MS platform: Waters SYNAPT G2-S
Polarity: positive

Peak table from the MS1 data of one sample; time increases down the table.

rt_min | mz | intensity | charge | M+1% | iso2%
2.37 | 244.155 | 5.0e2 | - | - | -
2.39 | 206.081 | 1.7e3 | - | - | -
2.39 | 154.086 | 1.2e3 | - | - | -
2.39 | 368.170 | 9.2e2 | - | - | -
2.39 | 178.025 | 6.9e2 | - | - | -
2.39 | 141.066 | 4.9e2 | - | - | -
2.39 | 231.112 | 4.4e2 | - | - | -
2.41 | 834.237 | 2.0e3 | 1 | 53 | -
2.41 | 241.052 | 1.5e3 | - | - | -
2.41 | 257.030 | 9.5e2 | - | - | -
2.41 | 170.036 | 9.2e2 | - | - | -
2.41 | 394.148 | 7.8e2 | - | - | -
2.41 | 109.076 | 4.7e2 | - | - | -
2.41 | 238.143 | 4.6e2 | - | - | -
2.41 | 125.071 | 4.6e2 | - | - | -
2.43 | 113.023 | 1.9e3 | - | - | -
2.43 | 181.060 | 1.6e3 | - | - | -
2.43 | 137.071 | 1.2e3 | - | - | -
2.43 | 253.155 | 9.3e2 | - | - | -
2.43 | 140.107 | 7.0e2 | - | - | -
2.43 | 160.043 | 6.5e2 | - | - | -
2.43 | 762.215 | 6.5e2 | - | - | -
2.43 | 147.092 | 5.9e2 | - | - | -
2.43 | 190.108 | 5.6e2 | - | - | -
2.43 | 272.112 | 4.4e2 | - | - | -
2.45 | 282.133 | 1.8e3 | - | - | -
2.45 | 300.143 | 7.8e2 | - | - | -
2.45 | 324.154 | 6.6e2 | - | - | -
2.45 | 257.045 | 6.1e2 | - | - | -
2.45 | 143.041 | 5.1e2 | - | - | -
2.45 | 196.998 | 4.7e2 | - | - | -
2.45 | 107.061 | 4.4e2 | - | - | -
2.45 | 289.115 | 4.4e2 | - | - | -
2.47 | 348.045 | 6.5e2 | - | - | -
2.47 | 210.148 | 6.3e2 | - | - | -
2.47 | 802.212 | 6.3e2 | - | - | -
2.47 | 762.223 | 6.0e2 | - | - | -
2.47 | 259.104 | 5.6e2 | - | - | -
2.47 | 791.725 | 4.9e2 | 2 | 87 | -
2.47 | 283.074 | 4.6e2 | - | - | -
2.47 | 723.190 | 4.5e2 | - | - | -
2.47 | 241.041 | 4.4e2 | - | - | -
2.49 | 179.118 | 9.5e2 | - | - | -
2.49 | 267.134 | 8.7e2 | - | - | -
2.49 | 249.057 | 8.0e2 | - | - | -
2.49 | 299.159 | 7.7e2 | - | - | -
2.51 | 633.181 | 2.3e3 | 1 | 23 | -
2.51 | 791.224 | 1.5e3 | 1 | 29 | -
2.51 | 799.735 | 1.4e3 | 2 | 70 | -
2.51 | 720.716 | 1.1e3 | 2 | 62 | -
2.51 | 800.235 | 9.3e2 | - | - | -
2.51 | 712.202 | 8.3e2 | 2 | 51 | -
2.52 | 116.046 | 1.4e3 | - | - | -
2.52 | 368.165 | 7.2e2 | - | - | -
2.52 | 486.123 | 5.6e2 | - | - | -
2.52 | 641.696 | 5.3e2 | 2 | 81 | -
2.54 | 239.138 | 1.9e3 | 1 | 20 | -
2.54 | 186.076 | 8.6e2 | - | - | -
2.54 | 190.143 | 5.3e2 | - | - | -
2.54 | 364.023 | 4.9e2 | - | - | -
2.54 | 154.098 | 4.5e2 | - | - | -
2.56 | 419.134 | 6.9e2 | - | - | -
2.56 | 111.092 | 4.3e2 | - | - | -
2.57 | 339.065 | 1.2e3 | - | - | -
2.57 | 197.128 | 5.5e2 | - | - | -
2.59 | 134.096 | 2.1e3 | 1 | 16 | -
2.59 | 162.091 | 8.7e2 | - | - | -
2.59 | 261.123 | 6.6e2 | - | - | -
2.61 | 152.071 | 1.7e3 | - | - | -
2.61 | 230.138 | 7.2e2 | - | - | -
2.61 | 233.128 | 6.9e2 | - | - | -
2.61 | 176.107 | 6.1e2 | - | - | -
2.61 | 240.160 | 5.3e2 | - | - | -
2.61 | 211.107 | 4.7e2 | - | - | -
2.61 | 205.096 | 4.4e2 | - | - | -
2.63 | 263.138 | 8.2e2 | - | - | -
2.63 | 513.092 | 6.1e2 | - | - | -
2.63 | 355.040 | 6.0e2 | - | - | -
2.64 | 835.239 | 1.3e3 | 1 | 34 | 24
2.64 | 172.097 | 8.9e2 | - | - | -
2.64 | 163.123 | 5.9e2 | - | - | -
2.64 | 375.040 | 5.2e2 | - | - | -
2.66 | 251.138 | 2.0e3 | - | - | -
2.66 | 148.112 | 1.7e3 | - | - | -
2.66 | 126.022 | 1.7e3 | - | - | -
2.66 | 219.112 | 1.5e3 | 1 | 24 | -
2.66 | 355.047 | 1.1e3 | - | - | -
2.66 | 185.071 | 9.0e2 | - | - | -
2.66 | 298.114 | 8.4e2 | - | - | -
2.66 | 158.096 | 6.1e2 | - | - | -
2.66 | 170.117 | 4.9e2 | - | - | -
2.68 | 191.118 | 1.7e3 | - | - | -
2.68 | 186.112 | 1.7e3 | - | - | -
2.68 | 729.228 | 1.6e3 | - | - | -
2.68 | 309.143 | 6.2e2 | - | - | -
2.68 | 160.042 | 5.6e2 | - | - | -
2.68 | 168.032 | 5.0e2 | - | - | -
2.69 | 234.148 | 1.6e3 | - | - | -
2.69 | 146.097 | 7.5e2 | - | - | -
2.69 | 641.691 | 7.0e2 | 2 | 48 | -
2.69 | 183.068 | 5.8e2 | - | - | -
2.69 | 755.731 | 5.7e2 | - | - | -
2.69 | 244.155 | 4.5e2 | - | - | -
2.72 | 808.251 | 2.1e3 | 2 | 54 | -
2.72 | 177.055 | 1.2e3 | - | - | -
2.72 | 179.070 | 7.9e2 | - | - | -
2.72 | 387.125 | 6.1e2 | - | - | -
2.72 | 834.751 | 6.1e2 | - | - | -
2.72 | 497.119 | 4.7e2 | - | - | -
2.72 | 338.112 | 4.5e2 | - | - | -
2.74 | 729.730 | 1.1e3 | - | - | -
2.74 | 121.040 | 7.8e2 | - | - | -
2.74 | 178.053 | 5.5e2 | - | - | -
2.74 | 238.126 | 4.6e2 | - | - | -
2.76 | 255.134 | 1.0e3 | 1 | 23 | -
2.76 | 209.117 | 7.9e2 | - | - | -
2.77 | 192.102 | 2.4e3 | 1 | 17 | -
2.77 | 197.092 | 6.3e2 | - | - | -
2.77 | 298.147 | 6.2e2 | - | - | -
2.77 | 191.107 | 5.9e2 | - | - | -
2.77 | 227.128 | 4.5e2 | - | - | -
2.79 | 170.093 | 1.1e3 | - | - | -
2.79 | 209.128 | 5.8e2 | - | - | -
2.79 | 145.029 | 5.2e2 | - | - | -
2.81 | 126.066 | 1.9e3 | - | - | -
2.81 | 359.123 | 9.1e2 | - | - | -
2.81 | 206.044 | 8.5e2 | - | - | -
2.81 | 181.122 | 5.5e2 | - | - | -
2.84 | 252.159 | 2.4e3 | - | - | -
2.84 | 448.094 | 1.2e3 | - | - | -
2.84 | 109.065 | 1.2e3 | - | - | -
2.84 | 272.063 | 1.0e3 | - | - | -
2.84 | 177.127 | 9.9e2 | - | - | -
2.84 | 416.263 | 8.2e2 | - | - | -
2.84 | 184.097 | 6.7e2 | - | - | -
2.86 | 207.112 | 6.0e2 | - | - | -
2.86 | 400.269 | 5.3e2 | - | - | -
2.86 | 227.140 | 4.8e2 | - | - | -
2.86 | 124.040 | 4.6e2 | - | - | -
2.88 | 126.055 | 1.8e3 | - | - | -
2.88 | 177.102 | 8.4e2 | - | - | -
2.88 | 175.072 | 5.6e2 | - | - | -
2.89 | 833.238 | 2.1e3 | - | - | -
2.89 | 148.133 | 1.7e3 | - | - | -
2.89 | 149.108 | 7.6e2 | - | - | -
2.89 | 108.045 | 5.0e2 | - | - | -
2.89 | 819.734 | 4.5e2 | - | - | -
2.91 | 180.102 | 1.7e3 | 1 | 19 | -
2.91 | 709.069 | 5.5e2 | - | - | -
2.91 | 578.560 | 5.3e2 | - | - | -
2.91 | 792.568 | 4.8e2 | - | - | -
2.93 | 135.055 | 1.8e3 | - | - | -
2.93 | 740.563 | 5.2e2 | - | - | -
2.93 | 739.565 | 5.1e2 | - | - | -
2.93 | 793.573 | 4.7e2 | - | - | -
2.95 | 233.092 | 2.0e3 | - | - | -
2.95 | 181.061 | 1.7e3 | - | - | -
2.95 | 166.086 | 9.1e2 | - | - | -
2.95 | 603.064 | 8.2e2 | - | - | -
2.95 | 158.060 | 6.0e2 | - | - | -
2.95 | 730.731 | 5.8e2 | - | - | -
2.95 | 419.551 | 5.2e2 | - | - | -
2.96 | 104.107 | 2.0e3 | - | - | -
2.96 | 150.078 | 1.8e3 | - | - | -
2.96 | 181.086 | 1.6e3 | - | - | -
2.96 | 554.055 | 1.3e3 | - | - | -
2.96 | 106.029 | 8.9e2 | - | - | -
2.96 | 311.548 | 6.3e2 | - | - | -
2.96 | 310.549 | 4.6e2 | - | - | -
2.99 | 716.059 | 6.2e2 | - | - | -
2.99 | 341.045 | 4.3e2 | - | - | -
3.01 | 237.148 | 1.4e3 | - | - | -
3.01 | 604.062 | 1.2e3 | - | - | -
3.01 | 472.553 | 1.2e3 | - | - | -
3.01 | 819.069 | 1.1e3 | 1 | 39 | -
3.01 | 216.122 | 8.3e2 | - | - | -
3.01 | 474.550 | 7.8e2 | - | - | -
3.01 | 287.043 | 5.9e2 | - | - | -
3.03 | 606.059 | 2.1e3 | - | - | -
3.03 | 712.066 | 1.4e3 | - | - | -
3.03 | 556.052 | 6.1e2 | - | - | -
3.03 | 140.107 | 5.9e2 | - | - | -
3.03 | 130.062 | 5.4e2 | - | - | -
3.04 | 607.058 | 2.1e3 | - | - | -
3.04 | 605.061 | 1.9e3 | - | - | -
3.04 | 473.552 | 1.1e3 | - | - | -
3.04 | 500.054 | 9.9e2 | - | - | -
3.04 | 179.041 | 7.9e2 | - | - | -
3.04 | 135.080 | 7.5e2 | - | - | -
3.04 | 820.401 | 5.5e2 | - | - | -
3.04 | 710.074 | 5.4e2 | - | - | -
3.04 | 337.051 | 5.0e2 | - | - | -
3.04 | 794.563 | 4.9e2 | 1 | 64 | -
3.06 | 713.064 | 1.7e3 | 1 | 72 | 81
3.06 | 609.056 | 1.2e3 | 1 | 47 | -
3.06 | 551.059 | 1.1e3 | - | - | -
3.06 | 339.047 | 9.3e2 | - | - | -
3.06 | 443.056 | 5.4e2 | - | - | -
3.08 | 442.058 | 1.5e3 | - | - | -
3.08 | 711.067 | 1.2e3 | - | - | -
3.08 | 470.556 | 7.0e2 | - | - | -
3.08 | 660.061 | 6.4e2 | - | - | -
3.08 | 312.546 | 5.4e2 | - | - | -
3.08 | 717.058 | 4.9e2 | 1 | 54 | -
3.09 | 608.056 | 1.5e3 | - | - | -
3.09 | 471.555 | 1.3e3 | - | - | -
3.09 | 447.050 | 1.2e3 | - | - | -
3.09 | 395.046 | 1.0e3 | - | - | -
3.09 | 177.043 | 9.1e2 | - | - | -
3.09 | 389.055 | 7.9e2 | - | - | -
3.09 | 313.544 | 4.7e2 | - | - | -
3.11 | 336.052 | 1.8e3 | - | - | -
3.11 | 393.050 | 1.7e3 | - | - | -
3.11 | 553.056 | 1.6e3 | - | - | -
3.11 | 285.047 | 9.9e2 | - | - | -
3.11 | 550.062 | 8.0e2 | - | - | -
3.11 | 555.053 | 7.5e2 | - | - | -
3.11 | 823.066 | 6.2e2 | - | - | -
3.11 | 283.049 | 6.0e2 | - | - | -
3.11 | 792.564 | 4.4e2 | - | - | -
3.13 | 391.052 | 1.8e3 | - | - | -
3.13 | 342.043 | 1.3e3 | - | - | -
3.13 | 495.061 | 9.7e2 | - | - | -
3.13 | 658.065 | 6.8e2 | - | - | -
3.13 | 418.552 | 6.0e2 | - | - | -
3.15 | 552.058 | 1.7e3 | - | - | -
3.15 | 821.067 | 1.0e3 | - | - | -
3.15 | 475.549 | 5.0e2 | - | - | -
3.15 | 662.058 | 4.6e2 | - | - | -
3.15 | 817.078 | 4.6e2 | - | - | -
3.16 | 505.045 | 4.8e2 | - | - | -
3.20 | 269.094 | 5.9e2 | - | - | -
3.21 | 245.113 | 1.8e3 | - | - | -
3.21 | 137.060 | 9.4e2 | - | - | -
3.21 | 205.096 | 8.7e2 | - | - | -
3.21 | 182.048 | 8.4e2 | - | - | -
3.21 | 218.101 | 6.1e2 | - | - | -
3.21 | 114.055 | 5.4e2 | - | - | -
3.21 | 191.106 | 4.7e2 | - | - | -
3.21 | 164.071 | 4.6e2 | - | - | -
3.21 | 221.129 | 4.3e2 | - | - | -
3.23 | 310.164 | 2.3e3 | - | - | -
3.23 | 433.111 | 1.6e3 | - | - | -
3.23 | 179.070 | 1.1e3 | - | - | -
3.23 | 196.096 | 9.0e2 | - | - | -
3.23 | 178.054 | 7.4e2 | - | - | -
3.23 | 149.096 | 6.0e2 | - | - | -
3.23 | 164.037 | 5.9e2 | - | - | -
3.23 | 119.049 | 5.9e2 | - | - | -
3.23 | 226.144 | 5.5e2 | - | - | -
3.23 | 254.102 | 5.3e2 | - | - | -
3.23 | 130.050 | 5.0e2 | - | - | -
3.23 | 121.101 | 4.8e2 | - | - | -
3.23 | 223.108 | 4.7e2 | - | - | -
3.23 | 231.114 | 4.6e2 | - | - | -
3.23 | 107.086 | 4.6e2 | - | - | -
3.26 | 255.133 | 1.3e3 | - | - | -
3.26 | 177.054 | 1.1e3 | - | - | -
3.26 | 239.138 | 9.6e2 | - | - | -
3.26 | 284.108 | 6.6e2 | - | - | -
3.26 | 327.099 | 6.0e2 | - | - | -
3.26 | 238.144 | 5.8e2 | - | - | -
3.26 | 167.118 | 5.0e2 | - | - | -
3.28 | 266.138 | 2.3e3 | - | - | -
3.28 | 137.046 | 2.1e3 | - | - | -
3.28 | 283.111 | 2.0e3 | - | - | -
3.28 | 152.057 | 1.4e3 | - | - | -
3.28 | 172.097 | 1.2e3 | - | - | -
3.28 | 411.197 | 7.0e2 | - | - | -
3.28 | 194.117 | 6.4e2 | - | - | -
3.28 | 427.170 | 5.7e2 | - | - | -
3.28 | 145.028 | 5.4e2 | - | - | -
3.28 | 173.081 | 5.3e2 | - | - | -
3.28 | 132.080 | 5.2e2 | - | - | -
3.28 | 150.055 | 5.0e2 | - | - | -
3.29 | 187.123 | 2.4e3 | 1 | 23 | -
3.29 | 833.238 | 1.9e3 | - | - | -
3.29 | 261.093 | 8.5e2 | - | - | -
3.29 | 350.123 | 6.2e2 | - | - | -
3.29 | 272.091 | 5.5e2 | - | - | -
3.29 | 166.072 | 5.0e2 | - | - | -
3.29 | 292.164 | 4.6e2 | - | - | -
3.29 | 295.078 | 4.3e2 | - | - | -
3.31 | 177.164 | 1.2e3 | - | - | -
3.31 | 515.536 | 1.2e3 | - | - | -
3.31 | 311.168 | 8.3e2 | - | - | -
3.31 | 206.045 | 6.2e2 | - | - | -
3.31 | 182.190 | 6.0e2 | - | - | -
3.31 | 253.154 | 5.5e2 | - | - | -
3.33 | 146.117 | 2.3e3 | 1 | 19 | -
3.33 | 486.501 | 1.6e3 | - | - | -
3.33 | 281.168 | 1.4e3 | - | - | -
3.33 | 174.091 | 1.3e3 | - | - | -
3.33 | 550.626 | 9.1e2 | 1 | 42 | -
3.33 | 133.101 | 8.6e2 | - | - | -
3.33 | 423.160 | 7.8e2 | - | - | -
3.33 | 321.141 | 7.7e2 | - | - | -
3.33 | 191.081 | 7.2e2 | - | - | -
3.33 | 208.097 | 6.9e2 | - | - | -
3.33 | 409.182 | 6.0e2 | - | - | -
3.33 | 238.152 | 5.9e2 | - | - | -
3.33 | 193.097 | 5.5e2 | - | - | -
3.33 | 160.075 | 5.3e2 | - | - | -
3.33 | 173.107 | 5.2e2 | - | - | -
3.33 | 164.107 | 4.7e2 | - | - | -
3.33 | 283.165 | 4.6e2 | - | - | -
3.35 | 120.081 | 1.8e3 | - | - | -
3.35 | 207.112 | 1.8e3 | - | - | -
3.35 | 301.115 | 1.3e3 | - | - | -
3.35 | 290.150 | 1.3e3 | - | - | -
3.35 | 205.133 | 7.5e2 | - | - | -
3.35 | 687.200 | 7.3e2 | - | - | -
3.35 | 224.089 | 6.6e2 | - | - | -
3.35 | 148.076 | 6.3e2 | - | - | -
3.35 | 416.263 | 6.2e2 | - | - | -
3.35 | 258.083 | 5.9e2 | - | - | -
3.35 | 325.211 | 5.8e2 | - | - | -
3.35 | 174.103 | 5.6e2 | - | - | -
3.35 | 425.155 | 5.5e2 | - | - | -
3.35 | 259.095 | 5.2e2 | - | - | -
3.35 | 220.096 | 4.9e2 | - | - | -
3.35 | 267.140 | 4.9e2 | - | - | -
3.35 | 256.155 | 4.8e2 | - | - | -
3.35 | 228.071 | 4.7e2 | - | - | -
3.35 | 187.108 | 4.7e2 | - | - | -
3.35 | 191.127 | 4.6e2 | - | - | -
3.35 | 184.028 | 4.3e2 | - | - | -
3.36 | 372.237 | 1.9e3 | 1 | 23 | -
3.36 | 274.107 | 1.3e3 | 1 | 26 | -
3.36 | 175.148 | 1.3e3 | - | - | -
3.36 | 158.096 | 1.3e3 | - | - | -
3.36 | 261.123 | 1.1e3 | - | - | -
3.36 | 285.121 | 9.2e2 | - | - | -
3.36 | 163.122 | 9.2e2 | - | - | -
3.36 | 161.107 | 8.5e2 | - | - | -
3.36 | 126.091 | 7.9e2 | - | - | -
3.36 | 322.103 | 7.7e2 | 1 | 28 | -
3.36 | 310.175 | 7.4e2 | - | - | -
3.36 | 246.169 | 7.4e2 | - | - | -
3.36 | 306.130 | 7.3e2 | - | - | -
3.36 | 265.154 | 7.0e2 | - | - | -
3.36 | 176.106 | 7.0e2 | - | - | -
3.36 | 313.123 | 6.2e2 | - | - | -
3.36 | 122.060 | 6.0e2 | - | - | -
3.36 | 281.147 | 5.9e2 | - | - | -
3.36 | 231.111 | 5.8e2 | - | - | -
3.36 | 226.180 | 5.3e2 | - | - | -
3.36 | 211.144 | 5.1e2 | - | - | -
3.36 | 223.144 | 4.8e2 | - | - | -
3.36 | 211.169 | 4.6e2 | - | - | -
3.36 | 133.087 | 4.5e2 | - | - | -
3.36 | 119.086 | 4.3e2 | - | - | -
3.38 | 146.096 | 1.4e3 | - | - | -
3.38 | 181.097 | 1.4e3 | - | - | -
3.38 | 233.128 | 1.1e3 | - | - | -
3.38 | 324.154 | 9.3e2 | - | - | -
3.38 | 209.128 | 9.1e2 | - | - | -
3.38 | 193.099 | 8.9e2 | - | - | -
3.38 | 162.092 | 8.4e2 | - | - | -
3.38 | 210.111 | 7.8e2 | - | - | -
3.38 | 224.128 | 7.5e2 | - | - | -
3.38 | 333.146 | 6.0e2 | - | - | -
3.38 | 315.136 | 5.5e2 | - | - | -
3.38 | 173.132 | 5.3e2 | - | - | -
3.38 | 309.131 | 5.1e2 | - | - | -
3.38 | 184.096 | 4.9e2 | - | - | -
3.38 | 268.152 | 4.7e2 | - | - | -
3.38 | 199.107 | 4.5e2 | - | - | -
3.38 | 194.081 | 4.5e2 | - | - | -
3.40 | 368.169 | 9.2e2 | 1 | 32 | -
3.40 | 269.149 | 9.2e2 | - | - | -
3.40 | 198.112 | 6.5e2 | - | - | -
3.40 | 363.161 | 6.4e2 | - | - | -
3.40 | 329.152 | 6.3e2 | - | - | -
3.40 | 193.133 | 6.1e2 | - | - | -
3.40 | 240.122 | 5.8e2 | - | - | -
3.40 | 343.150 | 5.7e2 | - | - | -
3.40 | 302.195 | 5.6e2 | - | - | -
3.40 | 341.180 | 5.0e2 | - | - | -
3.40 | 292.128 | 4.8e2 | - | - | -
3.40 | 305.150 | 4.5e2 | - | - | -
3.40 | 463.254 | 4.5e2 | - | - | -
3.41 | 146.060 | 1.8e3 | - | - | -
3.41 | 285.143 | 1.4e3 | - | - | -
3.41 | 229.154 | 1.1e3 | - | - | -
3.41 | 445.112 | 9.2e2 | - | - | -
3.41 | 247.074 | 6.8e2 | - | - | -
3.41 | 296.195 | 6.8e2 | - | - | -
3.41 | 225.159 | 6.5e2 | - | - | -
3.41 | 178.086 | 6.4e2 | - | - | -
3.41 | 212.091 | 6.3e2 | - | - | -
3.41 | 202.107 | 6.1e2 | - | - | -
3.41 | 238.105 | 5.9e2 | - | - | -
3.41 | 307.126 | 5.6e2 | - | - | -
3.41 | 233.155 | 5.5e2 | - | - | -
3.41 | 152.107 | 4.9e2 | - | - | -
3.43 | 158.027 | 1.7e3 | - | - | -
3.43 | 194.103 | 1.4e3 | - | - | -
3.43 | 195.112 | 1.3e3 | - | - | -
3.43 | 182.117 | 1.1e3 | - | - | -
